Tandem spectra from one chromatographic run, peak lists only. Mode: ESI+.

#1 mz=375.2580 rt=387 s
# Top (>70%)
331.1874 373.2453
# High (30-70%)
89.8719 119.0849 138.0280 151.1101 209.1183 220.9403 229.1839 230.8925 233.1420 239.1180 274.0260 279.1932 288.9103 289.1407 291.1783 292.8788 297.1829 307.1117 307.2373 309.0891 315.0132 332.1612 338.1734 347.2593 359.1878 373.1627

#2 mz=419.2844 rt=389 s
# Top (>70%)
192.9851 205.0431 278.8646 417.2370
# High (30-70%)
129.0934 135.0006 149.0233 151.0761 167.2156 182.2209 193.0791 230.9081 265.9718 276.1359 303.9361 305.1378 308.2469 321.2047 341.2040 349.1690 350.8851 351.9079 358.9999 369.1929 372.9002 374.1581 381.1977 401.2336

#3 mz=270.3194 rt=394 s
# Top (>70%)
95.0874 126.9587 127.1101 180.2223 223.1624 224.9051
# High (30-70%)
141.0874 155.1769 177.1645 178.1682 182.1137 199.1498 205.1602 228.1012 230.0744

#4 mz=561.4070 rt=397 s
# Top (>70%)
270.3011 355.0840 559.5750
# High (30-70%)
67.0054 157.9606 218.9094 245.1632 259.1663 270.3213 271.3203 279.1797 288.9205 289.0999 291.2358 307.2155 323.2209 342.2038 344.2466 359.2177 424.8898 425.0909 425.8709 482.0884 492.8721 494.9510 502.3599 558.3149 559.3462

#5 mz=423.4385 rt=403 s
# Top (>70%)
421.1971
# High (30-70%)
140.1408 141.1462 161.1259 211.9138
# Mid (10-30%)
144.0051 201.1485 218.9156 220.9257 278.9573 287.1678 288.9184 291.9669 299.0767 307.0736 307.1085 313.1088 340.9132 347.2596 357.1954 363.2203 367.2294 374.2693 376.8960 381.2011 403.2050 404.1637 421.2960

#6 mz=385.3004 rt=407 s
# Top (>70%)
163.0921 298.9213 299.1554 307.2196 315.2320 325.8972 343.0364 362.0032 371.2253 383.2160
# High (30-70%)
134.0653 191.1420 211.1406 228.0132 232.9808 262.1385 272.9095 276.9328 305.0118 314.1693 320.1061 327.1884 335.3571 340.8686 341.1993 368.2364 370.2251

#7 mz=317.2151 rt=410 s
# Top (>70%)
315.2216
# High (30-70%)
315.0959 315.1488
# Mid (10-30%)
99.0757 120.9886 123.0928 129.9857 130.9542 133.0832 146.1241 159.1160 183.1164 185.1311 211.1408 237.1585 255.0433 259.1345 270.1031 275.1573 277.9807 279.1001 283.1949 294.0757 297.9383 301.2109 302.1616 314.8438 315.3348

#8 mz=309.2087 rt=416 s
# Top (>70%)
309.2043
# Mid (10-30%)
307.2196
# Low (<10%)
111.1109 139.1152 149.0255 151.0514 174.1551 186.9717 196.9533 199.0818 229.0695 233.1147 236.0228 236.9195 245.1074 262.1807 267.1887 267.7628 268.1929 305.7252 307.1286 307.1826

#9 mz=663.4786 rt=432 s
# Top (>70%)
345.2377
# Mid (10-30%)
341.2074 346.2511
# Low (<10%)
128.9509 131.0682 135.0121 193.1233 199.1494 207.1173 222.1225 318.1974 320.1922 329.0819 338.1262 339.2654 343.2181 344.2269 345.1960 351.1389 352.8903 369.2327 424.9008 429.1475 523.0453 541.9626 596.8293 599.1948 659.4013

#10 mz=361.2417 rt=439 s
# Top (>70%)
223.1268 235.1295 343.2212
# High (30-70%)
233.1474 274.1888 275.1602 315.1915
# Mid (10-30%)
118.0424 148.1156 163.0564 173.0968 174.0922 175.1043 185.0902 186.1342 194.1261 224.1343 236.1348 237.0510 237.1343 238.0111 273.1803 275.1971 284.3311 301.2124 309.0817 329.2581 359.2163

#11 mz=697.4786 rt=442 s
# Top (>70%)
361.2339
# High (30-70%)
315.1919
# Mid (10-30%)
234.1547 275.1591 316.1929 359.2170 362.2350
# Low (<10%)
120.0621 133.0624 227.1395 232.1431 233.1449 235.1638 237.1522 285.1826 289.1737 290.1846 303.1862 308.1693 314.1809 343.2188 343.2515 344.2352 360.2210 363.2377 377.2289 389.2280 429.2992

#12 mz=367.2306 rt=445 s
# Top (>70%)
160.0868 183.0331 185.1259 193.0901 197.1268 291.1685 298.8222 315.1444 325.1295 365.0931
# High (30-70%)
187.2278 291.2093 293.2166 301.2070 304.0990 327.2000

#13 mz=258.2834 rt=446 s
# Top (>70%)
162.9729 256.2633 256.3019
# High (30-70%)
127.9651 158.9254 173.1480 181.0833 183.0761 189.1198 189.1697 201.1570 219.9388 237.9348 240.2676 241.0210

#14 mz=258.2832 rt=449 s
# Top (>70%)
189.1630 225.1409
# High (30-70%)
124.9883 125.0952 129.9860 135.0770 149.1352 165.1196 200.9119 254.0786 256.2531

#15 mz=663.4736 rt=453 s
# Top (>70%)
343.2220
# High (30-70%)
344.2247
# Mid (10-30%)
345.2212
# Low (<10%)
90.9772 129.9878 158.9653 194.9360 197.0760 202.0780 236.1387 244.1546 252.8736 280.9216 307.8199 329.8435 337.0979 340.2736 341.7842 341.9793 342.0492 342.1780 343.2945 344.1506 355.2678 409.8176 527.1627 618.3993 645.3896

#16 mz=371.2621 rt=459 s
# Top (>70%)
126.1188 369.2622
# High (30-70%)
121.1003 143.0846 158.9655 175.0519 209.1559 226.9538 239.1181 256.2304 263.1646 288.9142 291.2158 304.9644 305.2417 311.7297 325.2118 327.9237 328.2229 340.2153 355.0582 368.2178 369.1924 369.2223 369.3024

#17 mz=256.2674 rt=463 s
# Top (>70%)
121.1002 175.1597 195.1112 199.1154 200.1953 239.1517 251.1075

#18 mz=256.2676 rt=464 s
# Top (>70%)
137.9811 173.1136 195.9181 239.1434 240.2733
# High (30-70%)
103.0773 109.0975 115.0985 116.1064 119.0848 122.1647 133.0647 133.1037 135.1181 137.0965 165.1138 202.1854 213.9144 214.9286 216.1061 243.7410 248.7663 254.2711

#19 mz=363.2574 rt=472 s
# Top (>70%)
275.1610
# Mid (10-30%)
234.1589 247.1675 276.1638 345.2391
# Low (<10%)
129.0367 147.1171 161.1309 165.0863 179.1014 224.1381 226.9495 231.1407 233.1483 245.1439 246.1524 248.1676 250.1499 259.2048 263.1617 274.1493 277.1674 292.1609 301.8296 322.2746 346.2442 361.1429 361.2307

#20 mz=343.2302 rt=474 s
# Top (>70%)
62.8854 91.0552 156.1077 221.2157 241.1817 266.9039 316.2547 341.1632
# High (30-70%)
110.1083 111.0774 149.1301 153.0566 155.1024 165.1193 177.1226 202.1497 217.1758 242.1780 277.2096 301.0661 315.1195 327.2322

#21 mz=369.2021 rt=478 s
# Top (>70%)
263.1295 264.1334
# High (30-70%)
133.0897 149.1247 253.2168 281.1379 299.1479 340.1775
# Mid (10-30%)
133.0277 147.1142 161.0697 187.1535 193.0865 194.9606 198.0072 229.1291 245.1191 265.1450 269.1382 277.1412 282.1367 295.1588 297.1684 299.0757 308.2455 327.2526 337.1594 366.2524

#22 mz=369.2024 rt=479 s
# Top (>70%)
263.1288 281.1442
# High (30-70%)
295.1624 307.2179
# Mid (10-30%)
105.9996 116.1580 131.0795 133.0327 147.1195 163.1507 169.1227 179.1786 193.0097 207.1687 213.0714 235.1460 249.1498 254.2156 262.8966 264.1328 265.1446 282.1404 286.2477 296.1512 297.2207 299.1144 337.1695 349.9424

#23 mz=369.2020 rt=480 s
# Top (>70%)
263.1292 295.1580
# High (30-70%)
105.0004 139.1062 143.1635 160.9898 161.0656 189.1681 199.1132 203.1070 207.1749 210.1015 217.1322 251.1272 253.2137 259.0999 264.1390 267.1385 277.1127 280.1692 280.2991 281.1405 296.1573 299.1530 303.7316 304.2209 327.2364

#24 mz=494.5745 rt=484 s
# Top (>70%)
226.9503 288.9250
# High (30-70%)
159.1213 173.0748 227.9536 268.3008 305.1794 324.1362 349.1540 365.2491 390.1836 437.2253 491.7913 492.2980

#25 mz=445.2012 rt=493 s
# Top (>70%)
232.1319 442.3015 443.3261
# High (30-70%)
87.8628 226.9549 229.1817 243.9380 276.1132 306.1787 307.2173 314.8589 332.8592 354.3058 431.8078 442.2607 442.7118 443.2994

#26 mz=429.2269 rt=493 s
# Top (>70%)
226.9483 327.2186
# High (30-70%)
147.1151 233.1003 253.9012 263.1266 275.0724 305.1174 311.2939 361.2326 361.2743 362.9331 386.1689 386.3449 387.1904 426.2877 426.7028 427.2503 427.2950

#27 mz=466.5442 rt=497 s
# Top (>70%)
463.2907
# High (30-70%)
121.0630 185.0363 187.1159 201.0976 214.2524 227.1996 243.9371 245.1852 253.1745 385.1162 387.7767 401.1651 407.2031 431.2523 462.4127 463.0181 463.4594 463.7812
# Mid (10-30%)
193.0843 327.1167 464.2809

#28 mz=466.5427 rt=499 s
# Top (>70%)
242.2802
# High (30-70%)
125.0193 129.9858 143.1061 150.9317 179.1441 226.0912 239.1460 240.2707 254.1480 263.9241 265.9574 269.8744 279.0804 291.2024 301.2043 320.2599 327.8806 327.9223 332.9492 382.8623 386.2619 421.0062 444.8868 463.3173 463.7822 464.1671 464.2726

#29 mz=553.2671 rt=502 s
# Top (>70%)
475.3097 551.3555
# High (30-70%)
158.9582 187.0619 187.0946 220.9349 297.0875 306.1679 358.8190 371.2188 385.2655 408.0117 418.8654 419.1652 455.0239 549.8686

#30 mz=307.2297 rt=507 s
# Top (>70%)
305.1571
# Mid (10-30%)
135.1113 148.9501 179.9012 193.1948 199.1660 260.8802 265.1765 266.1529 267.9124 268.8221 305.2433
# Low (<10%)
264.0336 278.0004 285.1743

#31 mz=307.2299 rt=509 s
# Top (>70%)
305.1557
# Mid (10-30%)
107.9653 109.1037 114.9148 119.0825 121.1022 125.9821 149.0276 212.8617 224.8711 225.9499 246.1924 261.0727 261.1273 261.8096 262.8767 287.1873 288.1798 293.9010 303.1893 305.1088 305.2409

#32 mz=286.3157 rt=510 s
# Top (>70%)
109.1006 189.1624 207.1720
# High (30-70%)
106.9979 107.0761 107.9781 119.0851 122.1034 123.1172 131.0864 147.1134 157.1190 161.1335 165.1602 169.1124 169.8275 178.9204 179.1787 181.1878 190.1648 191.1727 253.2155 263.1195 267.2649 268.2962 271.2165 284.2938 284.3362

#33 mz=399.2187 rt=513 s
# Top (>70%)
55.0405 107.0681 136.9293 137.0761 144.9840 156.1404 166.0904 243.0775 264.9409 268.0600 357.1473 361.2703 382.3219 397.2305 397.3326
# High (30-70%)
135.0193 226.9454 320.8520 331.2560 353.0704 396.2582

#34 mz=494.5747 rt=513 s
# Top (>70%)
226.9505
# High (30-70%)
130.1245 167.0871 196.0945 220.9372 261.1062 288.9184 307.2313 308.2228 343.1704 394.2757 415.2604 424.9037 434.7989 437.2301 491.3066 492.1363 492.3174
# Mid (10-30%)
451.9599

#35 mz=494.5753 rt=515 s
# Top (>70%)
226.9579 288.9176
# High (30-70%)
158.9608 213.0748 307.2242 356.9140 395.7352 424.9077 431.2617 435.5170 437.2383 471.2571 491.2960 491.5402

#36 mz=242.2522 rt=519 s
# Top (>70%)
97.1005 129.0501 162.9091 183.1323 194.1282 199.1125 240.1962
# High (30-70%)
115.9499 156.8893 217.0435 224.2437

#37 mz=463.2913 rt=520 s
# Top (>70%)
463.2927
# High (30-70%)
129.9878 175.0833 219.1716 220.1805 224.0931 226.9475 231.1010 242.2857 257.3016 283.9453 288.9239 297.1552 300.9757 312.0562 389.2231 399.3013 411.2855
# Mid (10-30%)
200.9507

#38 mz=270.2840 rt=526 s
# Top (>70%)
57.9739 135.9453 146.0685 163.1021 201.0775 213.0738 225.2176 229.2194 236.9313 254.2829 256.8610 268.1435
# High (30-70%)
128.9505 140.1050 189.1603 207.1224 207.1425 214.2055 216.2289 216.7853 248.0792 267.1959

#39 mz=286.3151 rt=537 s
# Top (>70%)
284.2930
# Mid (10-30%)
121.1002 123.1137 139.1127 189.1608 207.1731
# Low (<10%)
111.0793 113.9547 116.0742 116.1429 144.0992 145.0888 150.9460 151.1075 156.1422 163.1505 180.1762 201.1792 208.1915 217.1050 220.2159 220.9383 228.8795 231.1343 235.1610 253.2152 254.2204 269.2954

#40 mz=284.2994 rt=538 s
# Top (>70%)
133.1029 172.1671 189.1638
# High (30-70%)
76.8943 88.0734 95.0870 109.0656 123.1170 135.1182 145.0985 163.1429 178.2153 186.1783 201.1737 207.1745 208.1666 209.1009 212.2063 212.2382 217.8741 220.0210 223.2061 237.9713 242.2519 261.8937 268.2934 269.3053 282.2755

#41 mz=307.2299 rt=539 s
# Top (>70%)
305.1562
# Mid (10-30%)
305.2444
# Low (<10%)
114.9812 130.8266 131.9719 147.0977 166.0975 172.0914 189.1196 225.1164 227.8661 232.8868 240.1285 254.8780 259.8846 261.2226 263.9013 305.0984

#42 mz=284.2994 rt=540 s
# Top (>70%)
161.1333 170.1491 207.1741
# High (30-70%)
123.1158 133.1029 134.1022 156.1175 165.1581 194.1921 195.1780 197.1460 199.1660 216.9146 240.9033 247.2433 254.2111 265.2349 266.2569 282.2708

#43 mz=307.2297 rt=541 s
# Top (>70%)
305.1547
# Mid (10-30%)
172.0627 217.2020 275.2034
# Low (<10%)
119.0871 129.9879 149.1297 171.2126 175.9562 211.1060 221.9384 222.1905 238.9180 287.2357 304.2986 305.2373 305.3006

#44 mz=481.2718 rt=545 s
# Top (>70%)
95.0485 132.0614 172.0996 195.0922 201.9400 253.8818 336.8943 346.8893 443.3312 448.2563 464.5322 479.5498
# High (30-70%)
216.9239 393.8131 441.2832 445.8197 478.4956 479.3363

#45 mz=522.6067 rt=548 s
# Top (>70%)
307.2240 520.5833
# High (30-70%)
164.9048 253.8723 257.2928 264.9666 270.3293 295.1866 298.6780 306.8927 308.8973 313.0564 347.2675 347.9540 379.8311 386.8923 388.8484 389.9008 390.8407 411.2141 455.2701 456.8476 485.2765 485.3246 516.5027 519.3427 519.5630 520.3236

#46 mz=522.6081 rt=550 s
# Top (>70%)
177.0988 240.0918 320.8621 520.5886
# High (30-70%)
166.0208 184.8904 184.9796 227.1879 235.1340 247.0652 270.3127 320.9441 455.7411 456.8380 485.3022 487.1191 504.2988 517.4343

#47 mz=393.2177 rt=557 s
# Top (>70%)
158.9654 228.1998 277.1848 288.9377 308.2254 324.9820 331.1283 332.2701 335.0768 352.1948 391.2583 391.4106
# High (30-70%)
184.8901 211.0945 216.9294 226.9567 354.9680 390.1949 391.1960

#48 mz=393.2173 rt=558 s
# Top (>70%)
285.2481 300.9205
# High (30-70%)
263.1578 283.9286 291.1917 309.2743 311.1813 329.7965 334.3082 341.1333 347.8491 353.0579 353.2748 375.1548 391.1032 391.2000 391.2465 391.3158

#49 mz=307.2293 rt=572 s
# Top (>70%)
305.1545
# Low (<10%)
156.8869 158.9619 161.1081 225.9115 238.9057 241.1660 247.8853 276.0858 286.8700 289.2016 305.0399 305.0747 305.0990 305.2485

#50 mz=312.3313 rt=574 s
# Top (>70%)
107.9637 108.0837 143.1087 205.1059 209.1274 228.1461 237.2019 245.8376 253.2194 258.8531 269.8583 310.2420
# High (30-70%)
102.8918 162.0977 171.0282 213.1647 243.2108 243.9532 285.8947 289.0906 310.3134

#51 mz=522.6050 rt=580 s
# Top (>70%)
520.5773
# High (30-70%)
226.9475 320.8559
# Mid (10-30%)
107.9675 135.9292 195.1000 204.9429 226.2524 242.1125 265.1797 270.3146 284.3077 285.1238 318.9356 327.2460 385.2213 387.2436 441.2454 441.8184 455.2730 464.4922 480.2722 485.7838 505.3219 519.2051 519.8220 520.2123 520.3214

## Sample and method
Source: Cyanobacteria
Acquired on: maXis
Study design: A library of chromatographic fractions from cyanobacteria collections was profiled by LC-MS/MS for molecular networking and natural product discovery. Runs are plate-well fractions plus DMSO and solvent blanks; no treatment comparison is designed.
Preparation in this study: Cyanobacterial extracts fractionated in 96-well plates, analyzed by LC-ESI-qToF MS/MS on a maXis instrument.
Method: LC-ESI-qToF MS/MS, maXis
Dataset: Cyanobacteria
